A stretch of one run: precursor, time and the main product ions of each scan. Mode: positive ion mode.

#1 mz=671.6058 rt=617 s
105.0714 = 6
372.3236 = 42
384.3265 = 24
386.3417 = 9
389.3483 = 13
401.3537 = 13
617.5383 = 15
635.5914 = 8
653.5908 = 100
671.6020 = 26

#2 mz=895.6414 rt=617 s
195.0370 = 100
384.3080 = 10
384.3314 = 24
401.3549 = 19
665.6028 = 59
667.6456 = 13
683.6132 = 15
701.6238 = 33
842.6611 = 43
895.6503 = 97

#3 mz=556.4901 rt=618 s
81.0706 = 10
93.0672 = 21
173.1359 = 9
538.4695 = 100
539.5057 = 50

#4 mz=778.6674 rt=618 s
189.1617 = 9
413.3717 = 10
625.5430 = 18
693.5806 = 9
705.5978 = 100
705.6384 = 12
711.6175 = 17
743.5586 = 9
760.5599 = 9
761.6159 = 11

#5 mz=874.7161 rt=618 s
395.2996 = 76
681.5165 = 100
694.5919 = 76
821.6246 = 55
838.6125 = 28
839.5964 = 28
839.6169 = 55
856.6834 = 56
856.7227 = 28
874.7217 = 85

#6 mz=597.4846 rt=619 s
81.0718 = 6
147.0664 = 12
173.1367 = 7
308.2599 = 9
326.9632 = 9
411.3592 = 100
562.4749 = 16
579.4597 = 9
579.5272 = 66
597.4833 = 45

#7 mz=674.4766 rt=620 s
355.3000 = 5
358.3089 = 31
375.3359 = 14
384.3257 = 24
401.3504 = 17
533.4311 = 5
533.4595 = 19
639.5769 = 100
657.4738 = 8
657.5877 = 30

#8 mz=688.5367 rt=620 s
144.0643 = 23
358.3119 = 17
372.3294 = 25
412.3020 = 42
653.5811 = 27
653.6287 = 37
670.5272 = 100
670.6096 = 47
671.6116 = 49
688.5269 = 20

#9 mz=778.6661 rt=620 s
338.2791 = 9
368.3910 = 100
395.3560 = 34
413.3755 = 12
413.3888 = 7
613.5388 = 9
772.5513 = 63
772.5914 = 15
772.6119 = 17
778.6721 = 44

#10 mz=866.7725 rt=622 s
121.0650 = 4
135.0784 = 4
259.2045 = 5
271.2130 = 5
411.3637 = 100
412.3629 = 7
433.3363 = 18
433.3520 = 7
456.4194 = 21

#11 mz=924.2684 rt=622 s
266.9989 = 11
281.0526 = 26
341.0210 = 32
355.0712 = 100
371.0996 = 67
429.0860 = 72
445.1214 = 49
519.1385 = 10
889.2332 = 25
924.2589 = 56

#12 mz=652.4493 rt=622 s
339.2896 = 12
383.1350 = 11
439.1999 = 36
495.2624 = 100
551.3077 = 13
551.3290 = 56
607.3859 = 78
617.5045 = 68
634.5972 = 10
652.4518 = 60

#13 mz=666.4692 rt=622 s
382.3995 = 7
384.4010 = 10
385.3308 = 8
392.3980 = 7
495.2602 = 24
551.3257 = 24
607.3661 = 10
607.3878 = 28
607.4363 = 9
648.6344 = 100

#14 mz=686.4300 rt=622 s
80.0513 = 30
384.3338 = 13
385.3322 = 22
386.3415 = 42
387.3454 = 32
402.3592 = 12
404.3730 = 15
607.3931 = 14
668.6131 = 100
669.6440 = 15

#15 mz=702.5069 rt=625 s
384.3259 = 41
385.3302 = 16
386.3413 = 46
401.3521 = 30
402.3575 = 10
403.3682 = 22
666.5998 = 57
667.6121 = 100
684.6108 = 11
685.6229 = 36

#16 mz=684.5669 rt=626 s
384.3263 = 35
385.3262 = 17
386.3427 = 43
401.3529 = 26
403.3666 = 28
648.5876 = 13
648.6265 = 11
666.5965 = 40
666.6294 = 23
667.6103 = 100

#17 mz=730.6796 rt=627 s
384.3260 = 22
386.3416 = 31
401.3520 = 16
403.3679 = 15
667.6108 = 100
685.6238 = 36
707.6041 = 28
730.6752 = 14

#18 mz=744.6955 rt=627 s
355.2991 = 3
384.3256 = 18
386.3416 = 34
401.3511 = 17
403.3688 = 17
667.6094 = 100
685.6254 = 36
744.6889 = 15

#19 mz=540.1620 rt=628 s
147.0656 = 38
281.0534 = 66
282.0513 = 31
283.0491 = 100
284.0505 = 41
285.0474 = 49
326.9661 = 21
419.0307 = 27
507.1032 = 53
540.1627 = 47

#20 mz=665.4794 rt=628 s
100.1139 = 6
364.3590 = 6
366.3735 = 5
381.3862 = 23
383.4019 = 22
474.3146 = 11
530.3777 = 8
586.4379 = 19
647.6432 = 100

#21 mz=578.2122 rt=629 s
60.0845 = 100
81.0698 = 6
91.0535 = 3
221.1880 = 5
281.0577 = 5
542.4915 = 22
560.4619 = 22
578.2139 = 30

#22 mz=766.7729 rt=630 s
102.1292 = 95
384.3817 = 14
647.6412 = 60
648.6486 = 21
649.6486 = 58
665.6526 = 56
708.6113 = 56
731.5642 = 16
736.5299 = 100
749.6022 = 18

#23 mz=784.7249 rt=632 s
386.3378 = 16
401.3477 = 18
403.3665 = 22
604.5363 = 18
667.5873 = 18
667.6162 = 77
685.6180 = 44
685.6584 = 16
688.6341 = 100
784.7195 = 29

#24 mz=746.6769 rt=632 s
355.2923 = 4
384.3276 = 38
386.3429 = 8
401.3551 = 31
665.5965 = 100
669.6196 = 16
683.6111 = 19
687.6235 = 7
701.6143 = 52
746.6879 = 11

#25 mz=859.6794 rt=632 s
195.0379 = 32
381.3837 = 13
383.4076 = 9
647.6130 = 10
647.6410 = 100
647.6922 = 6
665.6543 = 93
748.5067 = 21
748.5435 = 26
859.6670 = 44

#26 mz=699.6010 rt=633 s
384.3232 = 24
399.3283 = 12
650.6561 = 20
663.5724 = 24
663.6001 = 20
663.6583 = 16
681.5411 = 16
681.5932 = 36
681.6278 = 40
699.5956 = 100

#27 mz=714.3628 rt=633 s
250.2527 = 7
262.2517 = 73
272.2582 = 10
276.2701 = 13
280.2645 = 7
504.4892 = 15
516.4769 = 49
534.4847 = 49
696.5361 = 100
696.6327 = 9

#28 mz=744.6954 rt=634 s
311.2578 = 12
355.3031 = 4
384.3255 = 33
386.3421 = 39
401.3526 = 16
403.3700 = 20
547.4766 = 12
667.6116 = 100
685.6193 = 39
744.6956 = 24

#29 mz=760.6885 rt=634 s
384.3261 = 36
401.3519 = 23
665.5965 = 100
683.6046 = 23
701.6170 = 61
702.6501 = 4
760.6826 = 5

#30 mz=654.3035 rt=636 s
107.0511 = 10
163.0746 = 13
277.1142 = 11
325.1402 = 9
360.3357 = 10
383.2837 = 10
399.3668 = 13
618.5370 = 16
636.6052 = 11
654.3026 = 100

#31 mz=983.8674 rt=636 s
384.3293 = 16
401.3531 = 24
402.3575 = 4
665.5967 = 81
665.6556 = 4
683.6082 = 4
947.8577 = 6
965.8515 = 10
965.8842 = 20
983.8733 = 100

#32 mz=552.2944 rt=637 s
91.0542 = 28
107.0496 = 49
133.0643 = 68
147.0806 = 29
163.0774 = 100
189.0912 = 36
278.2856 = 38
325.1448 = 28
534.4843 = 83
552.2892 = 75

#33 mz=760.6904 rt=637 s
355.3056 = 4
367.2982 = 4
384.3274 = 25
401.3530 = 23
647.6127 = 4
665.5930 = 92
683.6109 = 17
701.6131 = 51
723.5987 = 100
760.6965 = 8

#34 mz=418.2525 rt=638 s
46.0692 = 39
101.0594 = 9
111.0450 = 19
129.0536 = 58
183.0967 = 18
201.1103 = 98
329.1551 = 27
401.2172 = 100
401.3759 = 11
418.2522 = 21

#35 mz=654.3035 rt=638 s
105.0700 = 81
107.0507 = 39
133.0654 = 39
147.0792 = 63
163.0769 = 84
189.0921 = 49
295.1233 = 62
399.3684 = 32
636.4174 = 40
636.5920 = 100

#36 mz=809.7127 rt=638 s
364.3640 = 4
381.3846 = 25
399.3605 = 41
411.3644 = 100
645.6183 = 15
724.5896 = 4
724.6268 = 4

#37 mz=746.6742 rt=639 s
367.2829 = 3
384.3256 = 32
401.3519 = 25
665.5937 = 100
683.6058 = 20
701.6146 = 50
702.6244 = 3
723.5922 = 46
729.6531 = 3

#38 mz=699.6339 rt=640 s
384.3243 = 27
400.3554 = 44
401.3518 = 21
415.3698 = 10
417.3809 = 11
519.4764 = 10
663.5933 = 21
681.5798 = 19
681.6216 = 100
699.6342 = 45

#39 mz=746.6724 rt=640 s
355.2996 = 5
367.3027 = 4
384.3257 = 41
401.3531 = 35
665.5951 = 100
683.6080 = 24
701.6175 = 58
702.6157 = 3
729.6461 = 3
746.6816 = 11

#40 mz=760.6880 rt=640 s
355.3039 = 8
367.2963 = 4
384.3277 = 45
395.3635 = 3
401.3524 = 33
665.5966 = 100
666.5956 = 3
683.6044 = 20
701.6151 = 57
760.6962 = 4

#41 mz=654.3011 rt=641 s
107.0468 = 13
133.0667 = 21
163.0753 = 17
189.0945 = 8
339.2935 = 21
399.3573 = 7
601.5968 = 7
619.5002 = 13
619.5249 = 9
654.3022 = 100

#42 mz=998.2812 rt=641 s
281.0514 = 28
341.0191 = 35
355.0711 = 61
371.1005 = 59
384.3249 = 67
429.0907 = 53
445.1189 = 47
503.1143 = 25
963.2862 = 19
998.2827 = 100

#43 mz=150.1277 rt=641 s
77.0383 = 43
106.0655 = 18
107.0749 = 20
120.0817 = 21
121.0823 = 43
134.0961 = 65
135.0979 = 15
135.1027 = 67
135.1139 = 25
150.1249 = 100

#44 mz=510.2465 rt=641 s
107.0503 = 46
133.0637 = 56
145.0631 = 55
163.0753 = 100
181.0845 = 60
250.2538 = 30
264.2712 = 49
307.1263 = 22
325.1397 = 34
510.2408 = 54

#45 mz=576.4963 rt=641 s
73.0305 = 2
81.0686 = 13
91.0569 = 4
95.0867 = 2
279.2372 = 41
576.4888 = 100

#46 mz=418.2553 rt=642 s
46.0684 = 66
83.0479 = 19
101.0612 = 24
109.0630 = 12
111.0457 = 40
129.0533 = 67
201.1124 = 100
209.1125 = 15
401.2099 = 86
401.2246 = 29

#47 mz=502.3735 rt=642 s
45.0349 = 4
71.0880 = 16
89.0609 = 12
122.0946 = 61
190.1067 = 9
191.1070 = 27
247.2082 = 20
291.2256 = 44
467.3503 = 42
485.3441 = 100

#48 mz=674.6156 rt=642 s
136.0607 = 6
358.3104 = 36
375.3342 = 13
384.3312 = 28
401.3548 = 28
533.4950 = 23
639.5670 = 100
657.5858 = 22
657.6114 = 7
674.6202 = 6

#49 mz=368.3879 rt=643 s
74.0611 = 5
101.0592 = 11
368.3848 = 100

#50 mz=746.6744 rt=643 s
355.2997 = 3
384.3272 = 34
401.3541 = 36
665.5962 = 100
666.6012 = 3
683.6106 = 22
693.6298 = 5
701.6161 = 49
746.6820 = 7

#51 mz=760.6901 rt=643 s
355.3025 = 5
384.3256 = 36
395.3602 = 4
401.3517 = 32
665.5927 = 100
666.5902 = 4
683.6081 = 24
683.6501 = 4
701.6164 = 48
760.6794 = 9

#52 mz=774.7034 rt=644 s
74.0991 = 40
384.3293 = 30
401.3504 = 27
665.5914 = 100
667.5930 = 85
693.6171 = 79
701.6192 = 64
711.5529 = 41
766.5042 = 32
774.7142 = 48

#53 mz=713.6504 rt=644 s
386.3355 = 43
403.3499 = 5
403.3658 = 14
412.3512 = 33
414.3617 = 9
429.3773 = 14
431.4019 = 5
695.5816 = 10
695.6384 = 100
713.6478 = 23

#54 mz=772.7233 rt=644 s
354.3414 = 10
386.3405 = 15
626.5826 = 10
665.6066 = 18
667.5918 = 12
695.6473 = 100
713.6406 = 38
752.5431 = 17
752.5756 = 13
772.7273 = 32

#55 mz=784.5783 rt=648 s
86.0982 = 5
184.0729 = 92
386.3541 = 14
401.3486 = 7
407.3655 = 9
574.4858 = 17
667.6219 = 82
685.6273 = 32
724.6205 = 19
784.5695 = 100

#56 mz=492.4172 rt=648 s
80.0515 = 100
105.0712 = 37
107.0515 = 40
133.0647 = 44
145.0647 = 39
159.0793 = 29
163.0763 = 70
189.0927 = 40
251.1094 = 22
325.1386 = 34

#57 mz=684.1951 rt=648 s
341.0163 = 100
355.0687 = 34
382.3839 = 25
384.3372 = 50
429.0876 = 51
648.6038 = 38
648.6335 = 24
666.5687 = 41
666.6042 = 25
684.1926 = 59

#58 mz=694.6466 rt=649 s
97.0688 = 6
109.0646 = 4
384.4039 = 12
413.3758 = 100
413.4053 = 3
423.3089 = 9
547.4540 = 6
676.6530 = 24
676.6902 = 16
676.7167 = 3

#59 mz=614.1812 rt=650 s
223.0821 = 16
268.9984 = 17
283.0489 = 11
355.0689 = 16
356.0725 = 16
357.0683 = 56
358.0676 = 28
359.0670 = 47
404.9837 = 11
614.1768 = 100

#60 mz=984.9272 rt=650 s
384.3256 = 19
385.3297 = 14
401.3523 = 23
402.3559 = 22
665.5955 = 52
666.5980 = 100
683.6067 = 7
684.6108 = 15
948.8540 = 16
966.8644 = 38

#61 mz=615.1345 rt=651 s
223.0826 = 9
224.0808 = 9
268.9915 = 9
269.9934 = 8
283.0495 = 7
357.0677 = 20
358.0632 = 23
359.0692 = 12
360.0629 = 10
615.1327 = 100

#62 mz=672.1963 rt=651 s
80.0504 = 100
107.0463 = 11
145.0695 = 10
223.1409 = 8
239.1037 = 37
241.2148 = 12
509.4604 = 24
636.5604 = 47
637.5479 = 27
654.5646 = 27

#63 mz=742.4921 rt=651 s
80.0513 = 100
439.2027 = 7
495.2651 = 31
551.3273 = 32
607.3883 = 37
663.4510 = 75
742.4917 = 74

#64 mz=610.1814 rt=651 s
73.0483 = 11
147.0648 = 8
221.0834 = 28
266.9982 = 33
281.0498 = 31
326.9634 = 6
355.0670 = 100
400.9811 = 17
415.0315 = 9
610.1766 = 49

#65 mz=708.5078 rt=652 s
383.1390 = 5
439.2030 = 16
495.2641 = 52
551.3291 = 63
607.3893 = 68
663.4533 = 100
685.4329 = 18
708.5084 = 52

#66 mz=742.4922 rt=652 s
80.0511 = 100
439.2040 = 8
495.2647 = 30
551.3273 = 29
607.3895 = 31
663.4510 = 67
742.4904 = 60

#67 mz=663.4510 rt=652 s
327.0776 = 10
383.1387 = 21
439.1995 = 45
495.2607 = 96
496.2629 = 5
551.3229 = 100
552.3110 = 6
552.3318 = 31
607.3838 = 81
663.4454 = 56

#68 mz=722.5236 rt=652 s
60.0836 = 5
439.2068 = 5
495.2666 = 31
551.3270 = 37
607.3912 = 46
663.4521 = 79
685.4372 = 32
722.5264 = 100

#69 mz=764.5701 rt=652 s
102.1291 = 100
439.2112 = 6
495.2643 = 21
551.3289 = 19
607.3879 = 13
663.4554 = 33
764.5724 = 38

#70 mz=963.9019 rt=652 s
364.3553 = 2
381.3819 = 6
645.6241 = 55
663.6352 = 14
927.8794 = 5
945.8870 = 12
963.8958 = 100

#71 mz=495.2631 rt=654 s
327.0765 = 61
383.1407 = 63
439.2014 = 67
439.2343 = 2
495.2593 = 100

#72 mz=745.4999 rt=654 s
80.0516 = 90
81.0545 = 41
498.2772 = 30
609.3922 = 34
610.3950 = 28
666.4359 = 32
666.4633 = 79
685.4426 = 28
687.4483 = 51
745.5057 = 100

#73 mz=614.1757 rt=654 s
223.0845 = 17
264.2681 = 17
355.0714 = 15
356.0627 = 11
357.0678 = 26
358.0676 = 25
359.0679 = 42
404.9807 = 16
554.5059 = 20
614.1816 = 100

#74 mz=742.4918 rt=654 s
80.0514 = 100
439.2051 = 6
495.2661 = 24
551.3271 = 25
607.3898 = 36
663.4511 = 70
742.4939 = 61

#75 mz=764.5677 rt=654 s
102.1289 = 100
495.2675 = 5
551.3307 = 9
607.3798 = 4
663.4542 = 20
764.5748 = 45

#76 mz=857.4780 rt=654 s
102.1291 = 6
116.9689 = 9
194.1193 = 4
195.0359 = 100
551.3156 = 6
686.4166 = 5
857.4742 = 19

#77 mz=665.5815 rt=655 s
383.4012 = 19
440.2086 = 33
441.2123 = 32
496.2655 = 56
497.2703 = 100
552.3351 = 35
553.3322 = 80
608.4032 = 22
609.3956 = 98
647.6409 = 76

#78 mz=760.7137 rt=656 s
384.3250 = 44
386.3207 = 13
401.3526 = 39
551.3454 = 6
598.5323 = 9
665.5964 = 100
697.6732 = 18
701.5939 = 7
701.6158 = 55
760.7096 = 20

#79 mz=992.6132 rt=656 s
330.1711 = 10
551.3311 = 5
607.3871 = 15
663.4523 = 100
680.4731 = 11

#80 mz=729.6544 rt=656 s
384.3273 = 33
401.3515 = 21
411.4200 = 21
412.3537 = 28
429.3690 = 19
675.6719 = 34
688.4409 = 63
693.6234 = 100
695.6406 = 34
711.6248 = 55

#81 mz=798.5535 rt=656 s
91.0568 = 9
121.0888 = 4
136.1134 = 100
439.1984 = 7
495.2593 = 9
495.2711 = 5
551.3272 = 15
607.3936 = 9
663.4566 = 36
798.5589 = 35

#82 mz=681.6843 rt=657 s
381.3821 = 25
440.2048 = 20
495.2661 = 15
496.2659 = 55
551.3209 = 12
552.3281 = 54
608.3903 = 58
645.6227 = 57
664.4499 = 100
665.4541 = 11

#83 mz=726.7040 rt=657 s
381.3831 = 21
645.6206 = 71
645.6797 = 4
649.6605 = 6
663.6453 = 16
681.6368 = 64
685.4339 = 100
686.4389 = 15

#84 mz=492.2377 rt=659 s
105.0718 = 19
107.0509 = 21
121.0664 = 13
133.0649 = 38
145.0675 = 24
147.0829 = 13
159.0832 = 16
163.0761 = 51
325.1345 = 11
492.2314 = 100

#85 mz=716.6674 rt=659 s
384.3275 = 13
575.5123 = 14
663.5590 = 11
667.6224 = 12
681.5675 = 11
681.6093 = 11
699.6013 = 16
707.5946 = 59
707.6219 = 32
716.6719 = 100

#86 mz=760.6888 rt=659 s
355.3000 = 3
367.2975 = 4
384.3232 = 40
401.3513 = 29
665.5969 = 100
683.6031 = 29
701.6117 = 65
715.6624 = 3
760.6885 = 15

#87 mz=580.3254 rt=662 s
46.0705 = 17
133.0628 = 8
203.1058 = 40
219.1008 = 10
536.4886 = 49
544.4729 = 66
562.5370 = 100
563.5751 = 67

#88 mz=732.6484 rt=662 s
384.3243 = 38
386.3373 = 21
387.3470 = 33
401.3538 = 33
665.5966 = 83
669.6172 = 100
683.6465 = 25
687.6368 = 22
697.6546 = 34
701.6186 = 32

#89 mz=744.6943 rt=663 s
384.3235 = 11
384.3424 = 7
386.3460 = 35
401.3514 = 16
403.3662 = 20
564.5206 = 6
667.6111 = 100
685.5917 = 9
685.6271 = 32
744.6887 = 14

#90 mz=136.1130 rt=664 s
65.0393 = 36
77.0395 = 31
79.0562 = 21
91.0539 = 100
93.0567 = 21
106.0647 = 7
109.0095 = 24
120.0825 = 41
121.0889 = 100
136.1104 = 63

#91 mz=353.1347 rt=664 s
45.0353 = 8
65.0394 = 7
81.0709 = 5
336.2909 = 16
353.1303 = 100

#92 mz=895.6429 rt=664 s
195.0355 = 100
384.3291 = 9
401.3495 = 13
647.6426 = 14
665.5994 = 51
683.5980 = 9
701.5990 = 10
701.6215 = 30
877.5961 = 11
895.6426 = 92

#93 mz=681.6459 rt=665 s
100.1126 = 5
364.3567 = 8
381.3831 = 39
645.6216 = 100
663.6311 = 32
681.6422 = 54

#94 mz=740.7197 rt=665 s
100.1154 = 4
364.3529 = 7
381.3824 = 29
382.3887 = 7
645.6274 = 93
645.6701 = 5
663.6248 = 14
663.6488 = 18
681.6479 = 100
723.6088 = 5

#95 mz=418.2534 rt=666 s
46.0676 = 31
55.0578 = 12
101.0636 = 13
111.0449 = 46
129.0533 = 28
201.1157 = 45
311.1399 = 25
329.1682 = 52
401.2118 = 100
418.2526 = 16

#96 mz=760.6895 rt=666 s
384.3291 = 23
401.3540 = 35
665.5964 = 100
666.5972 = 4
683.6063 = 25
701.6191 = 49
702.6209 = 3
760.6976 = 16

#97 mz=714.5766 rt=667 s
264.2609 = 32
278.2873 = 22
386.3381 = 67
414.3728 = 73
415.3812 = 26
534.5230 = 36
678.6022 = 48
696.5909 = 40
696.6391 = 100
714.5856 = 23

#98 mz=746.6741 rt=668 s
355.2983 = 4
384.3258 = 33
401.3536 = 29
665.5972 = 100
683.6097 = 19
701.6166 = 47
723.5966 = 34

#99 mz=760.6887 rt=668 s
384.3292 = 25
401.3510 = 27
665.5955 = 100
683.6087 = 18
701.6198 = 60
702.6178 = 3
760.6949 = 6

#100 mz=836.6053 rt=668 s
127.0430 = 32
184.0720 = 38
383.2701 = 82
383.2853 = 18
384.3203 = 52
384.3431 = 43
401.2727 = 22
401.2930 = 100
495.5323 = 28
701.6212 = 74

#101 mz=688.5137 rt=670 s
164.0957 = 16
386.3419 = 9
387.3431 = 9
388.3529 = 7
403.3638 = 7
404.3935 = 13
653.5785 = 12
670.6218 = 58
671.6480 = 8
688.5135 = 100

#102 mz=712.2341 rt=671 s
46.0650 = 15
645.6166 = 19
649.6262 = 13
649.6694 = 52
667.5975 = 26
667.6795 = 20
676.6311 = 26
694.5947 = 100
694.6316 = 30
712.2386 = 47

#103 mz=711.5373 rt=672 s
381.3668 = 5
384.4059 = 3
424.3708 = 4
648.6427 = 32
666.6414 = 14
666.6721 = 8
675.6321 = 4
693.6170 = 3
693.6561 = 6
711.5345 = 100

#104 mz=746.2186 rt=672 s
367.3006 = 3
384.3251 = 38
401.3505 = 33
665.5979 = 100
669.6198 = 4
683.6071 = 24
687.6413 = 3
701.6184 = 51

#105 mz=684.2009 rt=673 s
147.0650 = 8
207.0320 = 10
221.0835 = 19
266.9996 = 11
281.0502 = 10
341.0181 = 74
355.0724 = 44
400.9851 = 9
429.0875 = 80
684.1994 = 100

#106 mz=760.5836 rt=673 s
184.0725 = 13
384.3246 = 32
401.3520 = 36
563.4932 = 3
665.5952 = 100
683.6052 = 19
692.6060 = 3
701.6122 = 43
760.5848 = 25

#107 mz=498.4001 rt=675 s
45.0389 = 35
87.0464 = 30
89.0597 = 80
107.0485 = 30
133.0661 = 79
133.0856 = 60
163.0731 = 33
177.1144 = 17
197.0940 = 18
481.3638 = 100

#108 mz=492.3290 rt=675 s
105.0713 = 47
107.0500 = 58
121.0651 = 35
133.0652 = 64
145.0660 = 64
159.0804 = 33
163.0759 = 100
171.0840 = 25
189.0928 = 27
325.1466 = 44

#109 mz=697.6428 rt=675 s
105.0705 = 8
121.0989 = 9
358.3178 = 15
620.6113 = 13
643.6053 = 47
661.5905 = 14
661.6304 = 14
679.6249 = 100
679.6371 = 14
697.6486 = 21

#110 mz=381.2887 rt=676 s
94.0655 = 52
134.0947 = 5
136.1126 = 18
213.1072 = 57
255.1454 = 51
255.1787 = 8
297.1946 = 100
339.2325 = 17
339.2495 = 48

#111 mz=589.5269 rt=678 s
80.0487 = 30
80.0542 = 100
306.2906 = 59
308.2825 = 20
308.2962 = 59
308.3066 = 20
373.1681 = 22
395.1847 = 45
518.5231 = 77
573.2937 = 54

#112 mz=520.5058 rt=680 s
46.0674 = 15
69.0717 = 4
74.0973 = 4
82.0675 = 8
177.0506 = 6
208.2084 = 33
252.2674 = 11
264.2701 = 100
282.2756 = 26
520.5027 = 78

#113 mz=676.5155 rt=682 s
148.0634 = 1
150.0777 = 29
358.3070 = 3
385.3257 = 1
535.5092 = 4
578.5476 = 1
597.5678 = 2
641.5755 = 10
658.6261 = 1
676.5106 = 100

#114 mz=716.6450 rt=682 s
358.3062 = 31
384.3248 = 24
554.5379 = 16
639.5734 = 56
657.5870 = 30
662.6029 = 25
667.6074 = 23
680.6087 = 41
698.6392 = 30
716.6348 = 100

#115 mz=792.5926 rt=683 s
630.5906 = 7
667.5977 = 6
689.6628 = 6
693.6821 = 6
707.5904 = 13
707.6094 = 16
707.6368 = 9
724.6054 = 33
747.5012 = 6
792.5834 = 100

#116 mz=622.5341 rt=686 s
100.1153 = 2
267.0047 = 1
360.3212 = 4
396.3410 = 3
622.5315 = 100

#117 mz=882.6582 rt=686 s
197.0436 = 1
662.6130 = 2
882.6522 = 100

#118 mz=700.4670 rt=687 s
384.3302 = 39
401.3517 = 26
615.4948 = 40
641.5975 = 9
664.5910 = 13
665.5897 = 100
682.5818 = 8
682.6340 = 10
683.6027 = 25
700.4625 = 7

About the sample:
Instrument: TripleTOF 5600
Method: positive mode, TripleTOF 5600
Run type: pooled QC
Data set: Nitrogen deposition soil samples
